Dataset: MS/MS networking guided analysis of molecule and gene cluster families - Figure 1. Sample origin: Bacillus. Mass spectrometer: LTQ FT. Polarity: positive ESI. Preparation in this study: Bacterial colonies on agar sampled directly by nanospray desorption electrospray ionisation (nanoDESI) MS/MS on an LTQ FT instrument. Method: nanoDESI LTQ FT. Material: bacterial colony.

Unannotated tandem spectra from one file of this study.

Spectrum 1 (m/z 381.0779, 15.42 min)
371.1257=158, 363.3177=297, 362.2822=357, 335.0047=203, 293.0780=161, 292.1400=256, 291.0618=176, 265.7038=147, 264.2079=284, 263.2450=241, 261.9776=352, 250.2791=232, 213.0176=269, 202.1625=1000

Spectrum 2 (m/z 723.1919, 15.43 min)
706.4114=624, 705.4269=1000, 704.6028=798, 680.3284=300, 679.2662=285, 678.3152=311, 609.3203=251, 606.1690=218, 605.2670=282, 595.2440=226, 594.2571=237, 576.3145=257, 381.0820=422, 380.1296=205

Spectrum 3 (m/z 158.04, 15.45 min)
115.0597=33, 114.1366=1000, 113.0673=644, 112.0715=209, 99.0367=38

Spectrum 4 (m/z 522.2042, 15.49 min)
513.0499=233, 512.2202=348, 505.1722=214, 504.2018=664, 503.1901=1000, 477.3525=200, 464.1441=381, 461.0283=259, 437.0893=281, 431.1942=206, 405.9818=582, 393.3010=256, 375.2031=214, 374.1416=255

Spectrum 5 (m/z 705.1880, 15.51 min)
688.3773=610, 687.3472=1000, 686.3330=842, 685.4555=556, 660.3030=318, 658.0807=350, 645.2362=344, 620.8591=329, 589.2913=367, 587.3629=405, 558.1187=296, 543.2785=387, 363.0835=391, 361.9918=466

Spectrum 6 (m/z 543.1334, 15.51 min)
533.1733=289, 526.3036=496, 525.2941=1000, 524.1777=959, 497.0915=218, 469.1254=264, 426.2010=285, 425.1434=256, 423.1742=255, 415.1938=310, 396.2270=235, 395.2480=416, 381.2885=301, 363.1893=294

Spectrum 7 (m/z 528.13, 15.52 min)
511.4119=81, 510.2773=266, 509.2794=603, 468.1632=261, 467.1948=639, 452.9567=121, 437.1496=73, 408.1985=228, 407.1307=126, 366.2316=176, 365.1862=1000, 348.1805=116, 347.2076=685, 305.1713=108

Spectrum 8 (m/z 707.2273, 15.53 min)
690.3160=564, 689.2729=1000, 688.4406=934, 687.6295=607, 662.6438=583, 646.1553=428, 645.3212=251, 593.9504=532, 589.4207=341, 559.0980=250, 544.0993=450, 543.4015=250, 502.9817=395, 365.1931=556

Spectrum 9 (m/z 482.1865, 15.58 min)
472.3485=297, 465.2080=389, 464.2044=1000, 463.2603=832, 447.1218=299, 438.1848=264, 437.2209=219, 422.4449=153, 421.3217=137, 398.0229=187, 354.2625=179, 353.2088=156, 344.8574=147, 319.1039=247

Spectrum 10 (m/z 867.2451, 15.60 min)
850.4796=257, 849.5642=561, 848.4481=616, 847.6582=502, 833.7269=208, 807.3695=810, 806.6222=354, 753.5768=319, 737.3789=221, 736.3463=255, 705.4608=1000, 687.4781=207, 660.2921=203, 453.0818=228

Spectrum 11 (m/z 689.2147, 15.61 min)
672.1393=65, 671.2733=256, 670.4786=100, 644.3455=53, 630.2441=82, 629.2603=769, 599.3462=49, 569.3542=96, 528.2891=83, 527.2233=1000, 509.2615=371, 467.3238=98, 365.1799=198, 347.2343=170

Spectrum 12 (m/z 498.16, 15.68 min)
488.1724=365, 481.2034=407, 480.1418=1000, 479.2282=888, 463.2116=496, 461.3744=150, 453.3983=174, 437.1156=220, 382.4492=176, 369.2420=241, 351.2548=448, 350.1963=181, 335.1645=214, 214.9549=174

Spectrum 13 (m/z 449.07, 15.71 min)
432.2036=123, 431.2813=106, 430.1964=68, 402.9534=1000, 381.0732=527, 365.1367=102, 264.0779=186, 263.0670=43, 261.9863=149, 250.1206=132, 246.0787=72, 242.1042=69, 223.0229=681, 163.0418=38

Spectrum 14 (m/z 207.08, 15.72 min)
198.1682=26, 191.0473=62, 190.1009=899, 188.0117=205, 164.1443=70, 146.1373=35, 136.1826=31, 123.0412=1000, 120.0925=50, 119.0028=35, 106.1091=21, 95.9373=36, 73.9685=46

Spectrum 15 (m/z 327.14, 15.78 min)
310.1732=136, 309.1158=315, 308.1700=484, 283.1038=216, 282.0881=192, 277.9493=112, 242.0800=294, 226.1222=776, 166.0859=167, 161.1903=101, 158.0936=357, 157.0701=570, 156.0511=1000, 140.1436=356

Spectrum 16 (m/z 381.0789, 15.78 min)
366.0715=606, 365.1631=747, 364.0450=874, 292.1567=269, 265.2729=263, 251.2667=203, 250.1889=1000, 246.1517=204, 239.2462=464, 235.2428=329, 230.1945=397, 202.0964=305, 156.0978=493, 118.1089=214

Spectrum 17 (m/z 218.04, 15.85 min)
201.2446=191, 200.1297=1000, 199.2476=289, 189.2137=53, 188.0484=65, 175.1982=153, 174.0506=75, 171.1010=53, 158.0911=135, 157.1713=396, 150.1488=106, 130.1685=83, 129.1430=84, 113.1385=229

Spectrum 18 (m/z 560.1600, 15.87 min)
550.5656=143, 543.1735=271, 542.2338=469, 541.1993=1000, 523.2355=153, 515.3276=380, 500.3221=419, 499.2461=400, 469.1561=155, 431.1303=224, 428.2311=135, 413.1160=138, 398.3012=134, 397.1882=126

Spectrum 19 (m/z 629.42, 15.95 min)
622.1835=1000, 618.7976=141, 616.3517=455, 612.4755=131, 611.2994=251, 610.2761=265, 585.2441=103, 584.2917=70, 579.2584=105, 542.2377=88, 481.0652=80, 437.0747=142, 421.0980=89, 246.0907=88

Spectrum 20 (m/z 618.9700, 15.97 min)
608.9345=207, 602.2101=173, 601.2156=793, 600.2258=1000, 575.3824=174, 574.3641=258, 558.2504=151, 544.2487=153, 503.2873=188, 498.0981=191, 490.3596=179, 489.3469=168, 433.1932=229, 431.1712=215

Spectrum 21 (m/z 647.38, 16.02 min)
631.1948=182, 630.2621=459, 629.3197=783, 628.3256=1000, 616.3678=170, 603.3416=279, 602.3243=245, 518.3109=179, 517.2433=222, 499.1155=194, 455.0258=266, 438.9213=484, 426.0509=165, 248.0450=270

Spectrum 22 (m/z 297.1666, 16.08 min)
280.1129=435, 279.1428=1000, 278.1111=808, 253.1524=255, 237.1896=171, 230.0895=502, 226.1004=266, 225.1466=341, 223.0830=223, 209.0866=202, 208.0745=691, 168.0755=688, 166.0757=174, 156.0397=531

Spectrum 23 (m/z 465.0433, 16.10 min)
448.2852=162, 447.2912=243, 446.1746=192, 420.4377=112, 419.0329=1000, 418.3698=146, 393.4009=59, 381.0620=298, 317.1193=78, 285.2569=57, 266.0868=120, 262.0473=148, 238.9489=361, 179.0623=69

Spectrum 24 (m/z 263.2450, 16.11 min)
247.2569=202, 246.1739=123, 245.2652=534, 244.1198=1000, 234.0665=66, 220.2698=64, 219.1565=308, 218.1547=164, 217.1688=394, 216.2102=65, 175.0596=88, 174.0362=70, 173.1449=124, 129.1724=55

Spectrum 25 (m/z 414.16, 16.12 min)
398.0151=1000, 397.0601=182, 396.2289=1000, 378.3027=87, 301.2206=70, 286.0612=138, 252.1522=73, 246.0219=430, 234.0585=132, 230.1585=114, 224.1155=114, 223.0826=269, 216.1928=99, 207.1767=258

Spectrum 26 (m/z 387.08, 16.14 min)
378.1460=79, 377.1108=68, 370.2058=115, 369.1739=418, 368.1707=239, 343.1238=133, 342.3235=106, 297.1422=247, 296.2475=72, 285.9986=121, 270.2823=1000, 246.0337=77, 156.1522=75, 118.0926=428

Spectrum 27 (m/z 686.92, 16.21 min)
670.0591=355, 669.2511=398, 668.2711=1000, 667.3071=647, 651.5435=158, 642.3641=314, 641.4695=148, 626.2421=147, 585.0927=180, 572.3431=228, 570.4292=176, 557.2408=156, 539.2604=188, 497.3626=196

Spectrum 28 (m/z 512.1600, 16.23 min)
502.6552=449, 495.2348=312, 494.2001=823, 493.2539=1000, 467.1650=234, 452.1554=382, 451.1498=443, 436.9930=303, 398.1585=230, 396.2300=243, 392.1266=572, 391.1343=531, 383.2714=361, 365.2691=272

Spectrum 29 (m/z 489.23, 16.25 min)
479.9934=271, 479.1140=177, 472.1973=291, 471.2695=656, 470.2172=1000, 444.1840=237, 415.1227=221, 414.1429=313, 371.3105=254, 357.1850=338, 352.9200=223, 341.0313=240, 304.0345=210, 261.9999=218

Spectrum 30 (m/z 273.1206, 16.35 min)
257.2031=28, 256.1371=62, 228.1799=35, 186.0776=97, 158.0561=340, 157.0484=1000, 156.0651=958

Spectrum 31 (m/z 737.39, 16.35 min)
720.4122=408, 719.2909=1000, 718.3196=933, 701.3633=154, 693.3395=221, 692.3888=409, 623.3466=238, 622.3145=188, 609.6205=205, 608.4250=247, 607.5094=232, 590.3603=206, 589.5465=186, 552.1600=170

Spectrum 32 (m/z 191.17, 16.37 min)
182.1683=36, 175.0791=54, 174.0795=302, 173.1427=1000, 172.1529=315, 155.0834=31, 147.1594=37, 145.0939=34, 144.1649=27, 131.0461=48, 130.1659=50, 128.0913=34, 122.8902=423, 63.0935=29

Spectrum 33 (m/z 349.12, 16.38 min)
332.2268=359, 331.1811=726, 330.1883=1000, 305.1302=167, 264.0780=341, 260.1215=365, 259.0826=325, 258.1911=254, 232.1537=236, 231.1365=441, 230.0715=531, 229.2727=177, 228.2777=170, 136.1628=172

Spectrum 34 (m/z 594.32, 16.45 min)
577.3459=498, 576.3435=739, 575.2662=1000, 550.2872=284, 549.2965=224, 481.3674=241, 479.3297=231, 477.1162=196, 476.1444=154, 465.3147=234, 447.2619=173, 446.0714=322, 431.2682=159, 251.0998=191

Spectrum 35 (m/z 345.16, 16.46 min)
336.2391=201, 328.2162=600, 327.1717=871, 326.1404=498, 264.2844=166, 262.0214=359, 255.1352=177, 246.1070=538, 229.1535=214, 228.2124=696, 196.9373=1000, 192.1304=188, 158.0896=382, 156.0692=225

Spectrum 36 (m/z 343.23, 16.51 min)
326.1866=442, 325.2361=366, 324.1940=1000, 306.1624=145, 298.2939=130, 284.2491=251, 283.1330=128, 254.1435=98, 197.0667=358, 180.0901=636, 162.1882=493, 157.1299=114, 156.0778=599, 144.1230=116

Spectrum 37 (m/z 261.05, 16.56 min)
244.2583=284, 243.1270=642, 242.1602=1000, 217.1373=91, 216.1784=70, 215.2556=136, 214.0427=86, 201.1794=105, 192.1278=57, 190.0867=80, 173.1637=318, 143.0485=94, 140.1427=61, 130.1556=73

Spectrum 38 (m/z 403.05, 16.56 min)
393.2160=197, 386.3707=193, 385.2157=681, 384.2429=361, 359.1368=164, 357.1109=168, 313.1183=185, 286.2210=368, 285.2089=1000, 271.1255=227, 246.0618=231, 224.0563=448, 212.9069=142, 118.1418=183

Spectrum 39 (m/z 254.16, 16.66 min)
237.1404=376, 236.1630=42, 220.0788=39, 212.2125=35, 195.1283=1000, 194.1734=645

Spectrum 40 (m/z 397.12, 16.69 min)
388.0749=172, 380.9766=342, 380.0569=881, 379.1427=958, 378.1765=563, 307.1552=267, 306.2209=209, 264.0302=174, 250.0714=231, 232.1139=203, 230.1492=276, 212.9785=370, 207.0863=1000, 156.1128=225

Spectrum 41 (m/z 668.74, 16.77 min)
651.2905=711, 650.3237=1000, 649.3224=912, 625.3179=168, 624.4361=270, 623.4065=294, 554.3187=186, 539.3109=181, 538.3998=154, 522.0259=175, 521.1201=292, 506.3223=197, 465.0313=187, 444.9674=154

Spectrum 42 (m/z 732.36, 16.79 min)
715.3749=457, 714.3718=1000, 713.3857=586, 702.5585=164, 688.3000=381, 687.3372=293, 670.3605=344, 615.2408=150, 614.3090=168, 613.3228=204, 603.3022=187, 585.1648=244, 584.2182=168, 569.3264=173

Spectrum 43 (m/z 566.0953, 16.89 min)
549.0989=1000, 548.1599=851, 547.2712=777, 522.2316=209, 521.1505=227, 506.2916=213, 494.3043=453, 467.8965=189, 446.1404=485, 436.7346=264, 435.7971=212, 403.0119=260, 399.0011=207, 224.0477=563

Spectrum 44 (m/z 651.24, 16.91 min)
641.6760=216, 634.2921=455, 633.3475=619, 632.3672=1000, 606.2927=431, 578.2833=151, 537.3593=233, 535.1810=177, 522.6166=277, 521.6901=204, 504.2110=258, 503.1476=263, 488.5047=148, 440.4474=193

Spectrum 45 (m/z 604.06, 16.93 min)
587.2657=351, 586.2862=710, 585.3227=1000, 559.1708=228, 488.6774=169, 487.6635=205, 486.2205=154, 484.1998=167, 457.0635=178, 456.1420=294, 433.1322=156, 400.1277=165, 262.0238=382, 261.0147=365

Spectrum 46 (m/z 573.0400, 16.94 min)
563.1550=174, 556.3635=199, 555.2208=902, 554.2441=861, 528.2118=231, 512.0756=494, 511.3925=123, 457.2336=171, 455.2628=120, 452.0336=443, 410.2320=209, 403.8655=197, 388.2404=134, 230.1295=1000

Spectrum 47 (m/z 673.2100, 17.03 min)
657.3097=257, 656.2440=520, 655.2990=991, 654.3463=1000, 630.4941=218, 629.2211=227, 628.3132=345, 612.3562=247, 598.1824=224, 559.3821=220, 541.1552=297, 525.2330=307, 510.2512=346, 488.2218=645

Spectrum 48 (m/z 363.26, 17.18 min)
353.4046=156, 346.1631=258, 345.1004=603, 344.1158=463, 318.1810=166, 304.0803=336, 281.1326=238, 273.1354=172, 272.2896=188, 246.2830=959, 230.1467=347, 216.1004=212, 156.1429=1000, 118.1497=304

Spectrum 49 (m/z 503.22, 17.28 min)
493.4305=224, 486.1526=510, 485.3174=1000, 484.2841=949, 459.2153=175, 458.3062=196, 387.2025=230, 385.3346=272, 383.1152=173, 382.0757=311, 374.2654=193, 373.0755=197, 356.1743=212, 341.1738=224

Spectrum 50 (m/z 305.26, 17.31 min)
288.1888=95, 287.2361=292, 286.1575=138, 261.2757=24, 260.1819=35, 246.2326=54, 245.2032=246, 244.2168=89, 217.1224=44, 216.0979=68, 215.1419=45, 188.2047=1000, 140.1160=45, 118.1116=732

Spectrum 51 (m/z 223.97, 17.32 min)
206.9919=223, 205.9583=1000, 177.2233=34, 156.0751=207, 106.1471=56, 95.0297=35

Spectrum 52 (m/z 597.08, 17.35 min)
587.1299=216, 580.1784=203, 579.4043=544, 578.4099=1000, 566.3207=203, 552.0398=261, 497.2559=115, 483.2586=224, 469.4368=111, 468.4518=240, 467.3451=138, 465.2603=132, 450.2041=114, 434.3379=154

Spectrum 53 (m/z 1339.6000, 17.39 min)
1325.9896=350, 1323.4490=276, 1321.8628=492, 1320.8423=1000, 1319.9546=423, 1311.0919=348, 1302.7762=315, 1295.9092=278, 1294.4114=263, 1293.4160=321, 1278.5370=457, 1277.5764=343, 1176.5609=471, 1175.5989=311

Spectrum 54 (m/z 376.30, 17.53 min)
360.2181=65, 359.1651=322, 358.1829=522, 357.1827=447, 340.1735=74, 332.1820=114, 331.0959=68, 285.1858=141, 258.2741=101, 248.0902=184, 246.1234=79, 230.1161=1000, 229.0333=97, 207.0770=161

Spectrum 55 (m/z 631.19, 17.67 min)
621.2438=278, 614.1753=309, 613.3243=822, 612.3286=1000, 587.2538=188, 586.2914=330, 516.9094=177, 515.4766=179, 502.2426=188, 499.2757=175, 494.0646=186, 483.3154=207, 475.3552=190, 364.1872=172

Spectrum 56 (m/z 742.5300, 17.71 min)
733.3156=215, 726.2947=314, 725.3123=983, 724.3357=1000, 723.3527=402, 699.2161=284, 698.3713=479, 697.1984=282, 628.3564=212, 613.4605=193, 596.1464=222, 497.5322=210, 400.0815=212, 399.1498=203

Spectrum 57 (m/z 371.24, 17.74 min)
354.1816=631, 353.1588=1000, 352.1666=781, 310.2042=174, 297.2275=286, 280.1860=299, 255.3041=371, 250.2145=157, 245.8489=211, 241.2305=302, 224.1090=361, 208.1284=617, 192.1100=161, 156.1706=201

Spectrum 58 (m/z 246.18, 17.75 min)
230.2656=73, 229.1775=1000, 228.2098=137, 227.1490=57, 211.1788=31, 199.2008=326, 189.1522=107, 172.2238=82, 171.1608=94, 146.1775=356, 129.1305=215

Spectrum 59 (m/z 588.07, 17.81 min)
578.2310=266, 571.0955=353, 570.1458=819, 569.1330=1000, 544.9039=188, 544.1746=206, 543.0724=236, 527.1728=213, 459.2431=191, 456.3295=193, 440.0379=192, 246.0936=371, 245.0374=225, 212.9790=191

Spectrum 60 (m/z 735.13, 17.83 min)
725.1670=198, 718.3239=414, 717.3467=1000, 716.3502=908, 691.0581=344, 689.9960=345, 660.0496=269, 614.0842=315, 606.3380=224, 605.3540=263, 588.1936=257, 528.2067=195, 527.1664=194, 392.0559=299

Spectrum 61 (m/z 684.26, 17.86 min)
674.2675=294, 667.2699=554, 666.2932=1000, 665.3174=873, 648.4559=176, 640.3599=206, 639.3619=197, 570.4928=178, 568.3253=251, 556.3892=211, 555.3521=281, 554.3893=231, 537.2208=380, 536.1892=358

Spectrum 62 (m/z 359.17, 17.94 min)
350.0232=295, 349.0900=212, 342.2098=567, 341.2916=1000, 340.1815=932, 314.2920=268, 299.2229=234, 268.0586=185, 248.1412=177, 246.1162=278, 230.0646=199, 213.0536=258, 196.0094=199, 156.1736=339

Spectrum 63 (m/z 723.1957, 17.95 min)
708.4056=496, 707.3866=1000, 706.3885=639, 681.3508=265, 680.4775=362, 611.3690=186, 610.3588=171, 607.3075=248, 602.1412=191, 597.3799=192, 596.4258=211, 593.3165=172, 578.3252=257, 382.1088=423

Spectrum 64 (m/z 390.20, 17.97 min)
373.1589=412, 372.2231=837, 371.3087=741, 355.3262=266, 347.0717=240, 346.1902=293, 345.0420=1000, 319.3296=241, 301.2678=335, 299.3495=256, 272.1746=821, 261.7786=359, 230.0405=391, 156.0157=249

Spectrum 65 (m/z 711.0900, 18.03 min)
694.2821=378, 693.2469=566, 692.2507=1000, 691.3322=645, 679.3144=184, 666.2724=191, 665.4363=426, 638.3170=182, 597.5163=169, 596.3363=206, 592.4183=157, 581.4784=217, 504.1149=441, 488.2380=249

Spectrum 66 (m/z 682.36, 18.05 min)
672.5187=620, 671.8593=221, 665.2139=535, 664.3199=1000, 663.2607=854, 651.1544=205, 637.0358=508, 607.0293=298, 582.3932=438, 566.4584=240, 536.0531=248, 535.0026=417, 534.1246=259, 459.2882=205

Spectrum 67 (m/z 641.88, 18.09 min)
632.1710=161, 625.2335=177, 624.2494=435, 623.3920=1000, 622.4752=657, 597.3466=191, 596.3229=202, 527.2942=197, 525.3850=218, 512.4218=181, 511.4176=210, 494.3066=229, 472.3051=229, 456.1877=181

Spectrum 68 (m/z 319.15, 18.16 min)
302.1763=169, 301.1760=804, 300.1475=1000, 275.1789=108, 274.1110=113, 272.1379=113, 261.2620=109, 259.1964=235, 246.0182=176, 230.0880=351, 229.1488=292, 228.1373=325, 207.2287=112, 204.1552=235

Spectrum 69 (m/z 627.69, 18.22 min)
621.5969=473, 618.5162=528, 617.7066=360, 616.2734=1000, 615.6589=846, 613.4983=185, 612.5673=210, 610.3055=348, 609.3807=446, 608.2775=411, 578.8773=362, 560.1086=205, 559.2180=174, 541.8530=303

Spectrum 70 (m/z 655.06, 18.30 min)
638.2682=353, 637.2779=911, 636.4191=881, 635.7097=599, 610.5321=231, 593.4725=259, 554.4623=289, 541.3057=239, 540.2537=292, 526.1844=286, 468.9495=1000, 447.1340=278, 431.0891=233, 262.0728=289

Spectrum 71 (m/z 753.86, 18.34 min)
737.6195=141, 736.4076=673, 735.3616=1000, 734.3988=499, 710.4337=318, 709.3867=252, 640.4055=159, 639.3224=192, 638.3387=212, 625.3898=195, 624.4599=210, 621.4436=172, 607.3624=151, 606.2466=222

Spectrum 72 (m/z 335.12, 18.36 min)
318.1185=292, 317.1379=1000, 316.1902=469, 290.1456=119, 273.2193=125, 261.9941=378, 246.0219=376, 245.0464=323, 244.0956=798, 230.0867=181, 217.1879=985, 208.1365=217, 206.0412=503, 118.1439=322

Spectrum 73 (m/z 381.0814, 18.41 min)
366.8327=173, 364.2235=235, 363.4032=713, 362.2680=340, 295.9773=183, 292.2656=144, 264.3193=283, 261.9678=364, 250.2342=361, 248.2203=148, 241.9207=189, 219.2225=148, 202.1625=1000, 194.1771=197

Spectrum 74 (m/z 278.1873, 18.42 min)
261.2438=120, 260.2034=1000, 259.1933=609, 248.0624=41, 235.1846=69, 234.1291=49, 233.1379=124, 232.1963=97, 217.1960=62, 189.1471=90, 188.0728=110, 187.1497=196, 186.1701=82, 160.2016=46

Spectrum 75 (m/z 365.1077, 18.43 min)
348.1271=231, 347.1425=947, 319.1296=32, 306.2256=101, 305.1197=892, 304.1256=32, 275.2197=63, 274.3042=68, 247.2237=123, 246.0402=134, 244.9952=32, 204.0615=70, 203.1848=1000, 185.1998=64

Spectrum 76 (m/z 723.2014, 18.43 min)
706.3519=395, 705.3583=1000, 704.2985=490, 679.3704=324, 678.2163=301, 610.2343=154, 609.3141=171, 608.3319=187, 606.0094=215, 594.4144=182, 591.4175=161, 576.1411=167, 575.0160=169, 381.0781=171

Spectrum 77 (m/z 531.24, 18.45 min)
521.8015=311, 521.0275=165, 514.2028=324, 513.2216=827, 512.1897=1000, 486.3727=254, 470.2675=277, 415.0464=172, 410.2740=320, 402.3055=189, 392.2028=213, 384.1748=244, 383.2128=183, 368.3198=309

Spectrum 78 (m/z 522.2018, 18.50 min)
513.0476=330, 512.0558=297, 504.1758=675, 503.1548=1000, 478.2960=194, 477.3120=370, 464.0830=218, 461.2128=242, 437.2064=217, 431.1615=210, 406.2262=205, 375.1238=340, 359.3137=205, 179.0399=204

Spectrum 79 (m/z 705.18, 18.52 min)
695.0601=140, 688.4731=195, 687.3716=773, 686.2334=1000, 685.3378=478, 675.4771=139, 669.8304=202, 660.4144=229, 659.3171=210, 645.2045=346, 644.2242=140, 615.2961=133, 590.3922=179, 543.2902=347

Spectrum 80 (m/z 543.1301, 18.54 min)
533.1792=238, 526.3083=401, 525.1672=1000, 524.2368=929, 499.1851=246, 498.1644=276, 483.1840=276, 469.0365=391, 414.9962=400, 414.1530=347, 396.2452=243, 395.1853=261, 381.2906=281, 286.1558=330

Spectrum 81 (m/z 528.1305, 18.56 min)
511.3102=133, 510.3061=272, 509.2649=555, 468.1058=240, 467.1433=565, 437.1989=93, 408.2862=201, 407.2304=117, 381.1208=89, 366.1715=109, 365.1939=1000, 348.1989=102, 347.1786=669, 305.1652=109

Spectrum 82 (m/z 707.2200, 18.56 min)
697.1075=634, 690.3508=769, 689.3611=943, 688.3272=1000, 687.5874=683, 664.4871=361, 663.4282=467, 662.3385=712, 646.2777=477, 592.3123=538, 577.2537=438, 544.0941=539, 503.0964=465, 365.2806=718

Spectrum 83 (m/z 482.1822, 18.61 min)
474.0645=245, 473.0042=192, 472.1769=247, 465.2241=514, 464.2183=1000, 463.1213=403, 438.2463=262, 437.1551=168, 436.1956=164, 423.1288=235, 350.2172=158, 303.1984=190, 208.1441=161, 140.1811=855

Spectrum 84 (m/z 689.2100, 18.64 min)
680.1526=107, 679.3161=230, 672.2538=140, 671.3433=274, 670.5444=115, 630.4199=205, 629.2543=612, 569.2949=123, 528.2218=241, 527.2645=1000, 510.1367=91, 509.2198=341, 365.2076=234, 347.1052=213

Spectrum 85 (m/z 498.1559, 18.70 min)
489.5097=263, 488.7166=239, 481.0495=358, 480.1680=1000, 479.2010=874, 463.1587=300, 453.2458=352, 438.1980=220, 437.0522=224, 414.1473=215, 408.0817=215, 407.0121=183, 369.3057=285, 351.2917=311

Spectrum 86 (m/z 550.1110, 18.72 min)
540.2096=69, 533.3656=74, 532.4180=144, 531.4170=140, 505.2623=80, 490.0249=70, 460.2319=52, 436.3398=48, 433.3328=46, 430.1914=203, 404.1162=47, 403.1226=52, 208.1178=1000, 207.0463=420

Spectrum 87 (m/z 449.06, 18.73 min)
441.2136=204, 438.6912=184, 432.1367=263, 431.2042=194, 430.1127=174, 402.9859=1000, 381.1293=521, 264.0063=235, 263.0736=83, 262.0718=203, 250.1595=184, 246.0234=89, 242.1594=105, 223.0305=738

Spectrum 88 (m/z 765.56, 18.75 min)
755.5587=242, 749.4153=378, 748.2838=880, 747.4553=1000, 746.5903=809, 722.3915=515, 721.3583=530, 720.3832=279, 648.2611=225, 637.5876=307, 635.5974=271, 619.3795=269, 617.6789=291, 423.0691=247

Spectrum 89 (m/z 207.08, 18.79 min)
200.9500=39, 190.9935=184, 190.0783=1000, 188.0894=264, 178.2247=44, 163.1083=42, 147.1375=65, 137.1426=171, 136.0817=44, 123.0083=794, 118.1312=230

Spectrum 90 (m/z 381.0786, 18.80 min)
374.0937=236, 373.1782=230, 366.1076=510, 365.1626=698, 364.2017=1000, 294.2081=418, 292.1703=329, 265.1580=210, 251.1618=245, 250.1536=869, 239.1834=548, 235.2226=220, 202.2068=214, 156.1849=276

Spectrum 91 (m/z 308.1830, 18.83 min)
298.9645=158, 291.2247=488, 290.2178=1000, 289.1296=571, 277.1005=177, 272.2573=617, 265.2078=295, 264.1986=211, 234.1743=281, 219.2128=195, 217.0862=384, 216.1690=233, 203.2251=184, 175.1698=232
